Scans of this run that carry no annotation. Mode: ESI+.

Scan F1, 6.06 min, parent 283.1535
283.152, Intensität 0.78 / 265.143, Intensität 0.72 / 247.133, Intensität 0.48 / 219.138, Intensität 1.00 / 205.123, Intensität 0.31 / 201.128, Intensität 0.32 /
191.143, Intensität 0.28 / 173.133, Intensität 0.30 / 165.091, Intensität 0.28 / 137.096, Intensität 0.27 / 133.101, Intensität 0.31 / 121.101, Intensität 0.26 /
119.086, Intensität 0.29 / 107.086, Intensität 0.27

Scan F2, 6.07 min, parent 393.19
393.189, Intensität 1.00 / 375.181, Intensität 0.24 / 375.142, Intensität 0.19 / 357.170, Intensität 0.14 / 347.149, Intensität 0.12 / 329.175, Intensität 0.15 /
329.137, Intensität 0.13 / 311.164, Intensität 0.13 / 301.142, Intensität 0.09 / 283.169, Intensität 0.09 / 283.133, Intensität 0.12 / 255.138, Intensität 0.09 /
145.101, Intensität 0.09 / 107.086, Intensität 0.09

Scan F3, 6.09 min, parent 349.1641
349.163, Intensität 1.00 / 331.190, Intensität 0.20 / 331.154, Intensität 0.38 / 313.179, Intensität 0.12 / 313.143, Intensität 0.17 / 303.159, Intensität 0.20 /
289.143, Intensität 0.11 / 285.148, Intensität 0.27 / 257.154, Intensität 0.18 / 243.138, Intensität 0.15 / 197.133, Intensität 0.12 / 159.117, Intensität 0.13 /
157.101, Intensität 0.13 / 107.086, Intensität 0.12

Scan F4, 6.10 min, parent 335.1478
335.146, Intensität 1.00 / 317.174, Intensität 0.24 / 317.137, Intensität 0.23 / 299.163, Intensität 0.17 / 289.143, Intensität 0.19 / 271.168, Intensität 0.18 /
271.135, Intensität 0.16 / 243.138, Intensität 0.18 / 229.123, Intensität 0.12 / 171.117, Intensität 0.12 / 157.102, Intensität 0.12 / 145.102, Intensität 0.12 /
133.101, Intensität 0.11 / 119.086, Intensität 0.13

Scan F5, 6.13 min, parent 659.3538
659.358, Intensität 1.00 / 585.354, Intensität 0.28 / 360.989, Intensität 0.02 / 234.114, Intensität 0.02 / 221.067, Intensität 0.01 / 206.117, Intensität 0.10 /
177.115, Intensität 0.07 / 176.107, Intensität 0.36 / 145.066, Intensität 0.01 / 137.098, Intensität 0.01 / 81.070, Intensität 0.01

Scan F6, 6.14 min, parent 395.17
395.166, Intensität 1.00 / 377.203, Intensität 0.28 / 377.156, Intensität 0.52 / 359.183, Intensität 0.25 / 359.149, Intensität 0.31 / 349.165, Intensität 0.25 /
331.154, Intensität 0.44 / 313.179, Intensität 0.25 / 313.142, Intensität 0.28 / 303.158, Intensität 0.24 / 289.142, Intensität 0.20 / 285.148, Intensität 0.26 /
271.135, Intensität 0.21 / 171.117, Intensität 0.24

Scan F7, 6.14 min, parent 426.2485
426.252, Intensität 0.40 / 408.238, Intensität 0.64 / 391.178, Intensität 0.11 / 373.166, Intensität 0.10 / 277.143, Intensität 0.12 / 231.138, Intensität 0.12 /
189.128, Intensität 0.09 / 184.097, Intensität 0.15 / 114.091, Intensität 0.17 / 97.065, Intensität 0.13 / 96.081, Intensität 1.00 / 95.049, Intensität 0.09 /
94.065, Intensität 0.11 / 79.054, Intensität 0.11

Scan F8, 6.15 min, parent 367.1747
367.172, Intensität 1.00 / 349.165, Intensität 0.66 / 331.154, Intensität 0.41 / 321.170, Intensität 0.28 / 313.143, Intensität 0.24 / 303.159, Intensität 0.57 /
289.143, Intensität 0.23 / 285.148, Intensität 0.54 / 271.133, Intensität 0.31 / 257.154, Intensität 0.29 / 243.138, Intensität 0.39 / 145.101, Intensität 0.24 /
133.101, Intensität 0.23 / 107.086, Intensität 0.28

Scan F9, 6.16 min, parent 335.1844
335.183, Intensität 1.00 / 317.174, Intensität 0.15 / 317.138, Intensität 0.16 / 299.164, Intensität 0.09 / 299.127, Intensität 0.10 / 289.143, Intensität 0.11 /
273.148, Intensität 0.07 / 271.167, Intensität 0.09 / 271.134, Intensität 0.12 / 243.138, Intensität 0.10 / 159.117, Intensität 0.10 / 157.101, Intensität 0.07 /
133.101, Intensität 0.06 / 107.085, Intensität 0.07

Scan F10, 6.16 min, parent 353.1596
353.157, Intensität 1.00 / 335.185, Intensität 0.24 / 335.148, Intensität 0.43 / 317.174, Intensität 0.20 / 317.138, Intensität 0.28 / 307.154, Intensität 0.24 /
289.143, Intensität 0.42 / 271.132, Intensität 0.24 / 243.138, Intensität 0.27 / 229.123, Intensität 0.24 / 187.112, Intensität 0.20 / 175.112, Intensität 0.18 /
159.117, Intensität 0.27 / 119.085, Intensität 0.20

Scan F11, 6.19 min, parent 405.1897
405.189, Intensität 1.00 / 387.226, Intensität 0.08 / 387.179, Intensität 0.17 / 387.141, Intensität 0.07 / 369.207, Intensität 0.06 / 359.186, Intensität 0.06 /
343.189, Intensität 0.06 / 341.174, Intensität 0.13 / 295.169, Intensität 0.07 / 157.101, Intensität 0.07 / 135.081, Intensität 0.07 / 121.101, Intensität 0.06 /
119.086, Intensität 0.07 / 93.070, Intensität 0.07

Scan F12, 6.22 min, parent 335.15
335.147, Intensität 1.00 / 317.175, Intensität 0.25 / 317.138, Intensität 0.26 / 299.164, Intensität 0.19 / 289.179, Intensität 0.11 / 289.143, Intensität 0.24 /
271.166, Intensität 0.14 / 271.133, Intensität 0.19 / 243.138, Intensität 0.16 / 183.117, Intensität 0.12 / 173.133, Intensität 0.12 / 119.085, Intensität 0.13 /
107.085, Intensität 0.12 / 95.086, Intensität 0.12

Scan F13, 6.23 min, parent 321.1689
321.168, Intensität 1.00 / 303.158, Intensität 0.21 / 303.122, Intensität 0.10 / 285.185, Intensität 0.09 / 285.148, Intensität 0.13 / 275.164, Intensität 0.12 /
261.149, Intensität 0.09 / 257.153, Intensität 0.17 / 243.138, Intensität 0.11 / 187.112, Intensität 0.09 / 159.117, Intensität 0.09 / 145.101, Intensität 0.12 /
121.101, Intensität 0.09 / 107.085, Intensität 0.09

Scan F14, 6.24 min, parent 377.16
377.157, Intensität 1.00 / 359.185, Intensität 0.19 / 359.148, Intensität 0.27 / 341.175, Intensität 0.10 / 331.154, Intensität 0.10 / 315.158, Intensität 0.15 /
313.179, Intensität 0.11 / 313.142, Intensität 0.16 / 239.165, Intensität 0.16 / 171.116, Intensität 0.09 / 167.143, Intensität 0.22 / 145.102, Intensität 0.09 /
129.055, Intensität 0.24 / 83.049, Intensität 0.11

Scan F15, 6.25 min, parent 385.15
385.147, Intensität 1.00 / 350.168, Intensität 0.01 / 299.110, Intensität 0.27 / 281.099, Intensität 0.28 / 213.073, Intensität 0.33 / 195.063, Intensität 0.23 /
127.037, Intensität 0.02 / 117.091, Intensität 0.02 / 95.086, Intensität 0.01

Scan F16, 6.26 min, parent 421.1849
421.183, Intensität 1.00 / 403.213, Intensität 0.09 / 403.170, Intensität 0.23 / 385.161, Intensität 0.13 / 375.180, Intensität 0.08 / 359.184, Intensität 0.08 /
357.170, Intensität 0.18 / 339.159, Intensität 0.11 / 311.164, Intensität 0.10 / 297.148, Intensität 0.10 / 161.096, Intensität 0.08 / 119.085, Intensität 0.08 /
107.086, Intensität 0.09 / 95.086, Intensität 0.10

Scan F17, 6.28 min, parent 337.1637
337.162, Intensität 1.00 / 319.190, Intensität 0.15 / 319.154, Intensität 0.39 / 301.142, Intensität 0.26 / 291.158, Intensität 0.20 / 273.148, Intensität 0.29 /
259.133, Intensität 0.14 / 255.138, Intensität 0.20 / 245.154, Intensität 0.17 / 231.139, Intensität 0.17 / 213.127, Intensität 0.13 / 185.133, Intensität 0.13 /
171.117, Intensität 0.14 / 119.086, Intensität 0.17

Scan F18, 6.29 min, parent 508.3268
508.328, Intensität 1.00 / 490.317, Intensität 0.53 / 472.306, Intensität 0.14 / 454.297, Intensität 0.02 / 434.327, Intensität 0.11 / 416.317, Intensität 0.04 /
110.097, Intensität 0.52 / 93.070, Intensität 0.03

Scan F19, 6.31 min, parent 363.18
363.179, Intensität 1.00 / 345.170, Intensität 0.24 / 345.132, Intensität 0.11 / 327.159, Intensität 0.16 / 317.175, Intensität 0.17 / 299.164, Intensität 0.19 /
289.179, Intensität 0.11 / 285.148, Intensität 0.09 / 281.153, Intensität 0.08 / 271.169, Intensität 0.17 / 253.158, Intensität 0.09 / 183.117, Intensität 0.08 /
171.117, Intensität 0.10 / 83.049, Intensität 0.08

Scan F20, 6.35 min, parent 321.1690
321.168, Intensität 1.00 / 303.158, Intensität 0.33 / 285.148, Intensität 0.15 / 275.164, Intensität 0.15 / 257.153, Intensität 0.19 / 229.159, Intensität 0.12 /
215.144, Intensität 0.10 / 171.117, Intensität 0.10 / 159.117, Intensität 0.10 / 157.102, Intensität 0.11 / 145.101, Intensität 0.11 / 133.101, Intensität 0.11 /
107.086, Intensität 0.12 / 95.007, Intensität 0.10

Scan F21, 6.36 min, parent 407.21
407.205, Intensität 1.00 / 389.200, Intensität 0.22 / 389.152, Intensität 0.20 / 371.187, Intensität 0.12 / 371.145, Intensität 0.12 / 361.164, Intensität 0.11 /
343.192, Intensität 0.09 / 343.154, Intensität 0.13 / 325.181, Intensität 0.11 / 315.159, Intensität 0.10 / 297.148, Intensität 0.10 / 157.101, Intensität 0.09 /
121.101, Intensität 0.10 / 107.085, Intensität 0.11

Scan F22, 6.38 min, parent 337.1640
337.162, Intensität 1.00 / 319.190, Intensität 0.17 / 319.153, Intensität 0.50 / 301.143, Intensität 0.25 / 291.159, Intensität 0.23 / 273.148, Intensität 0.33 /
245.154, Intensität 0.21 / 231.138, Intensität 0.20 / 227.143, Intensität 0.20 / 159.117, Intensität 0.17 / 157.101, Intensität 0.17 / 119.085, Intensität 0.16 /
107.086, Intensität 0.17 / 95.086, Intensität 0.19

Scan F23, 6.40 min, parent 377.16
377.157, Intensität 1.00 / 359.186, Intensität 0.17 / 359.146, Intensität 0.16 / 341.175, Intensität 0.11 / 331.154, Intensität 0.15 / 313.179, Intensität 0.10 /
313.143, Intensität 0.13 / 295.169, Intensität 0.08 / 285.148, Intensität 0.11 / 267.137, Intensität 0.08 / 183.118, Intensität 0.09 / 129.055, Intensität 0.08 /
107.086, Intensität 0.08 / 93.070, Intensität 0.08

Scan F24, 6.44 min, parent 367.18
350.167, Intensität 0.48 / 349.202, Intensität 0.65 / 349.165, Intensität 0.87 / 331.190, Intensität 0.57 / 331.153, Intensität 0.79 / 321.169, Intensität 0.49 /
303.158, Intensität 1.00 / 285.148, Intensität 0.78 / 257.154, Intensität 0.67 / 243.138, Intensität 0.57 / 201.127, Intensität 0.53 / 171.116, Intensität 0.48 /
107.086, Intensität 0.56 / 95.086, Intensität 0.54

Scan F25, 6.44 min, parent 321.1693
321.168, Intensität 1.00 / 303.158, Intensität 0.32 / 303.121, Intensität 0.11 / 285.148, Intensität 0.16 / 275.164, Intensität 0.16 / 261.148, Intensität 0.24 /
257.154, Intensität 0.22 / 243.138, Intensität 0.14 / 201.128, Intensität 0.13 / 171.117, Intensität 0.13 / 159.117, Intensität 0.12 / 157.102, Intensität 0.11 /
119.086, Intensität 0.12 / 107.086, Intensität 0.13

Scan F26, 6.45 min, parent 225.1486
225.149, Intensität 0.17 / 207.138, Intensität 0.12 / 189.127, Intensität 0.05 / 163.112, Intensität 0.07 / 151.076, Intensität 0.05 / 149.096, Intensität 0.05 /
147.117, Intensität 0.04 / 125.060, Intensität 0.08 / 123.080, Intensität 0.05 / 109.065, Intensität 1.00 / 97.065, Intensität 0.13

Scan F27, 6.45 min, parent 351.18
351.178, Intensität 1.00 / 333.205, Intensität 0.11 / 333.169, Intensität 0.26 / 333.133, Intensität 0.12 / 315.158, Intensität 0.19 / 305.174, Intensität 0.12 /
287.163, Intensität 0.20 / 287.127, Intensität 0.12 / 269.153, Intensität 0.14 / 241.159, Intensität 0.10 / 159.117, Intensität 0.12 / 145.101, Intensität 0.11 /
107.086, Intensität 0.10 / 93.070, Intensität 0.10

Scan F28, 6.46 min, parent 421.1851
421.182, Intensität 1.00 / 403.212, Intensität 0.14 / 403.169, Intensität 0.26 / 385.164, Intensität 0.13 / 357.170, Intensität 0.19 / 339.161, Intensität 0.14 /
311.163, Intensität 0.14 / 269.154, Intensität 0.11 / 175.112, Intensität 0.11 / 157.101, Intensität 0.13 / 121.101, Intensität 0.11 / 107.086, Intensität 0.15 /
95.049, Intensität 0.11 / 93.070, Intensität 0.11

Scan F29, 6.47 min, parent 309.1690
309.168, Intensität 1.00 / 291.159, Intensität 0.22 / 273.149, Intensität 0.14 / 245.154, Intensität 0.18 / 245.103, Intensität 0.13 / 231.138, Intensität 0.11 /
161.096, Intensität 0.13 / 145.101, Intensität 0.11 / 135.081, Intensität 0.15 / 119.086, Intensität 0.13 / 107.085, Intensität 0.10 / 105.070, Intensität 0.10 /
95.049, Intensität 0.15 / 93.070, Intensität 0.12

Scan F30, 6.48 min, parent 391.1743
391.172, Intensität 1.00 / 373.205, Intensität 0.12 / 373.161, Intensität 0.17 / 355.190, Intensität 0.09 / 355.152, Intensität 0.08 / 345.169, Intensität 0.08 /
327.195, Intensität 0.07 / 327.159, Intensität 0.10 / 299.164, Intensität 0.11 / 159.117, Intensität 0.07 / 157.101, Intensität 0.08 / 149.023, Intensität 0.64 /
119.086, Intensität 0.08 / 107.085, Intensität 0.10

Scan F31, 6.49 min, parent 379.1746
379.172, Intensität 1.00 / 361.164, Intensität 0.52 / 343.154, Intensität 0.20 / 333.168, Intensität 0.19 / 315.159, Intensität 0.33 / 301.142, Intensität 0.12 /
297.148, Intensität 0.22 / 269.153, Intensität 0.29 / 255.139, Intensität 0.11 / 223.148, Intensität 0.14 / 171.117, Intensität 0.12 / 157.102, Intensität 0.11 /
119.086, Intensität 0.12 / 107.086, Intensität 0.11

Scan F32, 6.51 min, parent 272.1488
255.123, Intensität 0.30 / 237.112, Intensität 0.13 / 169.086, Intensität 0.38 / 151.075, Intensität 1.00 / 141.091, Intensität 0.13 / 133.065, Intensität 0.16 /
123.080, Intensität 0.50 / 109.065, Intensität 0.36 / 105.070, Intensität 0.18 / 101.023, Intensität 0.21 / 99.044, Intensität 0.14 / 95.086, Intensität 0.39 /
85.065, Intensität 0.15 / 85.029, Intensität 0.24

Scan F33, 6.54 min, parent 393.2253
393.225, Intensität 1.00 / 375.224, Intensität 0.08 / 375.180, Intensität 0.15 / 375.141, Intensität 0.06 / 363.215, Intensität 0.06 / 357.170, Intensität 0.10 /
339.159, Intensität 0.06 / 329.174, Intensität 0.08 / 311.163, Intensität 0.06 / 273.148, Intensität 0.06 / 269.154, Intensität 0.07 / 133.102, Intensität 0.07 /
121.101, Intensität 0.06 / 119.086, Intensität 0.06

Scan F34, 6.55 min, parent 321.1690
321.168, Intensität 1.00 / 303.195, Intensität 0.11 / 303.158, Intensität 0.35 / 285.184, Intensität 0.13 / 285.148, Intensität 0.15 / 275.164, Intensität 0.25 /
261.149, Intensität 0.13 / 257.154, Intensität 0.20 / 253.228, Intensität 0.14 / 173.133, Intensität 0.11 / 157.101, Intensität 0.12 / 145.101, Intensität 0.11 /
133.101, Intensität 0.11 / 117.102, Intensität 0.16

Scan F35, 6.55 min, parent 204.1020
204.102, Intensität 0.90 / 189.079, Intensität 1.00 / 161.084, Intensität 0.24

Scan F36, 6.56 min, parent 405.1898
405.189, Intensität 1.00 / 387.182, Intensität 0.32 / 369.170, Intensität 0.08 / 343.189, Intensität 0.07 / 341.175, Intensität 0.09 / 323.165, Intensität 0.05 /
299.164, Intensität 0.05 / 295.169, Intensität 0.05 / 157.101, Intensität 0.07 / 133.101, Intensität 0.05 / 121.101, Intensität 0.06 / 119.086, Intensität 0.06 /
107.086, Intensität 0.07 / 105.070, Intensität 0.06

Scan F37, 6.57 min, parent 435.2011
435.195, Intensität 1.00 / 417.189, Intensität 0.25 / 399.180, Intensität 0.13 / 371.185, Intensität 0.15 / 353.175, Intensität 0.11 / 173.096, Intensität 0.11 /
145.101, Intensität 0.12 / 121.101, Intensität 0.13 / 119.086, Intensität 0.11 / 109.065, Intensität 0.12 / 107.085, Intensität 0.12 / 105.070, Intensität 0.11 /
95.085, Intensität 0.12 / 81.070, Intensität 0.11

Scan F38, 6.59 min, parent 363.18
363.178, Intensität 1.00 / 345.169, Intensität 0.25 / 327.159, Intensität 0.14 / 317.175, Intensität 0.15 / 299.164, Intensität 0.20 / 281.153, Intensität 0.10 /
271.169, Intensität 0.12 / 257.154, Intensität 0.08 / 197.133, Intensität 0.08 / 161.095, Intensität 0.08 / 157.101, Intensität 0.07 / 145.101, Intensität 0.08 /
107.086, Intensität 0.09 / 93.070, Intensität 0.09

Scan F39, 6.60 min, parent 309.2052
309.205, Intensität 0.71 / 291.195, Intensität 0.48 / 291.159, Intensität 0.17 / 277.141, Intensität 0.37 / 273.184, Intensität 0.17 / 215.143, Intensität 0.15 /
155.107, Intensität 0.84 / 139.076, Intensität 0.17 / 137.096, Intensität 0.36 / 135.117, Intensität 0.16 / 113.096, Intensität 0.30 / 111.081, Intensität 1.00 /
97.065, Intensität 0.22 / 95.086, Intensität 0.26

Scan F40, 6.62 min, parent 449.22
449.221, Intensität 1.00 / 447.347, Intensität 0.17 / 431.206, Intensität 0.28 / 413.193, Intensität 0.24 / 385.203, Intensität 0.19 / 367.192, Intensität 0.23 /
161.097, Intensität 0.17 / 133.101, Intensität 0.18 / 121.101, Intensität 0.18 / 119.086, Intensität 0.22 / 109.065, Intensität 0.21 / 107.086, Intensität 0.26 /
105.070, Intensität 0.22 / 95.086, Intensität 0.18

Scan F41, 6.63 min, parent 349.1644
349.162, Intensität 1.00 / 331.190, Intensität 0.16 / 331.153, Intensität 0.20 / 313.179, Intensität 0.11 / 313.142, Intensität 0.10 / 303.159, Intensität 0.17 /
285.184, Intensität 0.10 / 285.148, Intensität 0.15 / 257.154, Intensität 0.14 / 243.138, Intensität 0.09 / 171.117, Intensität 0.08 / 133.101, Intensität 0.09 /
121.101, Intensität 0.08 / 93.070, Intensität 0.08

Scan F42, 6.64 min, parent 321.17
321.168, Intensität 1.00 / 303.158, Intensität 0.33 / 303.122, Intensität 0.10 / 285.185, Intensität 0.10 / 285.148, Intensität 0.16 / 275.164, Intensität 0.16 /
261.148, Intensität 0.11 / 257.153, Intensität 0.21 / 243.137, Intensität 0.10 / 173.133, Intensität 0.10 / 171.117, Intensität 0.13 / 145.101, Intensität 0.11 /
119.086, Intensität 0.11 / 105.070, Intensität 0.10

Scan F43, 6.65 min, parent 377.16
377.156, Intensität 1.00 / 359.189, Intensität 0.18 / 359.143, Intensität 0.19 / 341.175, Intensität 0.13 / 331.191, Intensität 0.11 / 331.154, Intensität 0.15 /
313.180, Intensität 0.13 / 313.143, Intensität 0.10 / 285.148, Intensität 0.12 / 145.101, Intensität 0.10 / 133.101, Intensität 0.12 / 119.086, Intensität 0.10 /
109.065, Intensität 0.10 / 81.070, Intensität 0.10

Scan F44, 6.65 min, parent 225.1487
225.149, Intensität 0.19 / 207.138, Intensität 0.38 / 179.143, Intensität 0.09 / 161.133, Intensität 0.14 / 149.096, Intensität 0.07 / 121.101, Intensität 1.00 /
119.086, Intensität 0.05 / 109.101, Intensität 0.09 / 107.086, Intensität 0.04

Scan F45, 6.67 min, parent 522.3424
522.343, Intensität 1.00 / 504.332, Intensität 0.45 / 486.322, Intensität 0.13 / 448.343, Intensität 0.10 / 430.331, Intensität 0.03 / 110.096, Intensität 0.60 /
93.070, Intensität 0.04

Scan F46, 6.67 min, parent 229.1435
229.143, Intensität 0.49 / 173.117, Intensität 0.29 / 155.107, Intensität 0.13 / 137.096, Intensität 0.07 / 119.086, Intensität 0.08 / 111.081, Intensität 0.04 /
109.101, Intensität 1.00 / 103.039, Intensität 0.05 / 95.086, Intensität 0.06 / 83.086, Intensität 0.05 / 81.070, Intensität 0.07

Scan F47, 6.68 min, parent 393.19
393.188, Intensität 1.00 / 375.217, Intensität 0.11 / 375.177, Intensität 0.22 / 357.169, Intensität 0.13 / 329.175, Intensität 0.19 / 311.163, Intensität 0.12 /
301.180, Intensität 0.10 / 283.168, Intensität 0.12 / 269.154, Intensität 0.12 / 255.138, Intensität 0.11 / 159.117, Intensität 0.10 / 145.101, Intensität 0.10 /
119.086, Intensität 0.11 / 109.101, Intensität 0.09

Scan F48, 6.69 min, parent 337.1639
337.162, Intensität 1.00 / 319.190, Intensität 0.22 / 319.154, Intensität 0.39 / 301.143, Intensität 0.25 / 291.158, Intensität 0.16 / 273.148, Intensität 0.33 /
245.153, Intensität 0.22 / 231.138, Intensität 0.18 / 185.133, Intensität 0.16 / 171.117, Intensität 0.16 / 145.101, Intensität 0.18 / 133.101, Intensität 0.17 /
119.086, Intensität 0.17 / 81.070, Intensität 0.15

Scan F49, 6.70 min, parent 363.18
363.179, Intensität 1.00 / 345.170, Intensität 0.21 / 327.159, Intensität 0.09 / 317.175, Intensität 0.09 / 299.164, Intensität 0.13 / 285.149, Intensität 0.05 /
281.153, Intensität 0.06 / 271.168, Intensität 0.06 / 257.153, Intensität 0.05 / 253.159, Intensität 0.05 / 157.102, Intensität 0.05 / 145.101, Intensität 0.06 /
107.086, Intensität 0.05 / 81.070, Intensität 0.09

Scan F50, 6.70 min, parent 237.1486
237.149, Intensität 1.00 / 219.138, Intensität 0.10 / 181.086, Intensität 0.14 / 177.128, Intensität 0.07 / 173.133, Intensität 0.04 / 163.075, Intensität 0.08 /
159.117, Intensität 0.25 / 137.060, Intensität 0.05 / 135.080, Intensität 0.06 / 131.086, Intensität 0.04 / 121.065, Intensität 0.05 / 109.065, Intensität 0.04 /
107.086, Intensität 0.04 / 93.070, Intensität 0.04

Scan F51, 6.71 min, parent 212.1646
212.165, Intensität 1.00 / 184.170, Intensität 0.14 / 167.143, Intensität 0.19 / 166.159, Intensität 0.81 / 149.133, Intensität 0.55 / 121.102, Intensität 0.14 /
111.081, Intensität 0.14 / 107.086, Intensität 0.23 / 97.065, Intensität 0.11 / 95.086, Intensität 0.11 / 93.070, Intensität 0.25 / 88.953, Intensität 0.12 /
83.086, Intensität 0.33 / 81.070, Intensität 0.25

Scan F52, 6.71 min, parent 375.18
375.178, Intensität 1.00 / 357.205, Intensität 0.05 / 357.169, Intensität 0.15 / 329.175, Intensität 0.10 / 311.163, Intensität 0.07 / 283.169, Intensität 0.07 /
187.112, Intensität 0.06 / 183.117, Intensität 0.05 / 173.132, Intensität 0.05 / 159.117, Intensität 0.05 / 145.101, Intensität 0.07 / 131.085, Intensität 0.06 /
107.086, Intensität 0.07 / 95.085, Intensität 0.07

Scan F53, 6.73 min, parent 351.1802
351.178, Intensität 1.00 / 333.206, Intensität 0.14 / 333.170, Intensität 0.32 / 315.158, Intensität 0.24 / 305.174, Intensität 0.18 / 287.164, Intensität 0.23 /
273.148, Intensität 0.15 / 269.153, Intensität 0.15 / 259.170, Intensität 0.14 / 259.132, Intensität 0.12 / 245.154, Intensität 0.15 / 171.117, Intensität 0.13 /
159.118, Intensität 0.12 / 107.086, Intensität 0.13

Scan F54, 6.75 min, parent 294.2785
294.278, Intensität 1.00 / 277.143, Intensität 0.04 / 276.268, Intensität 0.34 / 276.163, Intensität 0.01 / 262.144, Intensität 0.03 / 259.133, Intensität 0.01 /
84.081, Intensität 0.17

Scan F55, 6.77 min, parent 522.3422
522.343, Intensität 1.00 / 504.332, Intensität 0.47 / 486.323, Intensität 0.13 / 448.342, Intensität 0.10 / 430.332, Intensität 0.04 / 161.096, Intensität 0.05 /
135.081, Intensität 0.03 / 119.086, Intensität 0.03 / 110.096, Intensität 0.41 / 109.065, Intensität 0.07 / 105.070, Intensität 0.02 / 95.086, Intensität 0.03 /
93.070, Intensität 0.05 / 81.034, Intensität 0.05

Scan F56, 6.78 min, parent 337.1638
337.162, Intensität 1.00 / 319.190, Intensität 0.17 / 319.153, Intensität 0.37 / 301.179, Intensität 0.20 / 301.142, Intensität 0.22 / 291.159, Intensität 0.22 /
287.163, Intensität 0.22 / 273.148, Intensität 0.30 / 259.168, Intensität 0.16 / 255.137, Intensität 0.16 / 245.154, Intensität 0.19 / 231.138, Intensität 0.17 /
185.132, Intensität 0.16 / 171.117, Intensität 0.17

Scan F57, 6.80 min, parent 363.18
363.178, Intensität 1.00 / 345.207, Intensität 0.08 / 345.170, Intensität 0.32 / 327.159, Intensität 0.14 / 317.175, Intensität 0.15 / 303.158, Intensität 0.11 /
299.164, Intensität 0.22 / 285.148, Intensität 0.12 / 271.169, Intensität 0.11 / 257.154, Intensität 0.11 / 185.132, Intensität 0.09 / 171.117, Intensität 0.09 /
119.086, Intensität 0.09 / 107.086, Intensität 0.10

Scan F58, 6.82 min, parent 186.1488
186.149, Intensität 0.07 / 171.104, Intensität 0.17 / 169.122, Intensität 0.16 / 163.115, Intensität 0.05 / 151.112, Intensität 0.23 / 133.101, Intensität 0.32 /
123.117, Intensität 0.35 / 109.101, Intensität 0.14 / 107.086, Intensität 0.07 / 105.070, Intensität 0.05 / 91.054, Intensität 0.11 / 85.065, Intensität 0.33 /
83.086, Intensität 0.04 / 81.070, Intensität 1.00

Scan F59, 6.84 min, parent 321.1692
321.168, Intensität 1.00 / 303.195, Intensität 0.11 / 303.159, Intensität 0.27 / 285.185, Intensität 0.11 / 285.148, Intensität 0.12 / 275.164, Intensität 0.15 /
257.154, Intensität 0.19 / 215.143, Intensität 0.10 / 173.132, Intensität 0.11 / 159.117, Intensität 0.12 / 157.102, Intensität 0.09 / 133.102, Intensität 0.10 /
119.086, Intensität 0.13 / 107.085, Intensität 0.11

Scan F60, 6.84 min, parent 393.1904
375.182, Intensität 0.16 / 145.101, Intensität 0.24 / 133.101, Intensität 0.18 / 131.086, Intensität 1.00 / 119.086, Intensität 0.43 / 117.070, Intensität 0.29 /
107.086, Intensität 0.20 / 105.070, Intensität 0.41 / 95.086, Intensität 0.20 / 95.049, Intensität 0.16 / 93.070, Intensität 0.72 / 91.054, Intensität 0.93 /
81.070, Intensität 0.29 / 79.054, Intensität 0.66

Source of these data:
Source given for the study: environmental samples
Acquired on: Q Exactive
Sample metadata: setting: coral reef; extract: PPL solid phase extraction; material: coral reef seawater dissolved organic matter
Study: Coral Reef DOM - HRAMP
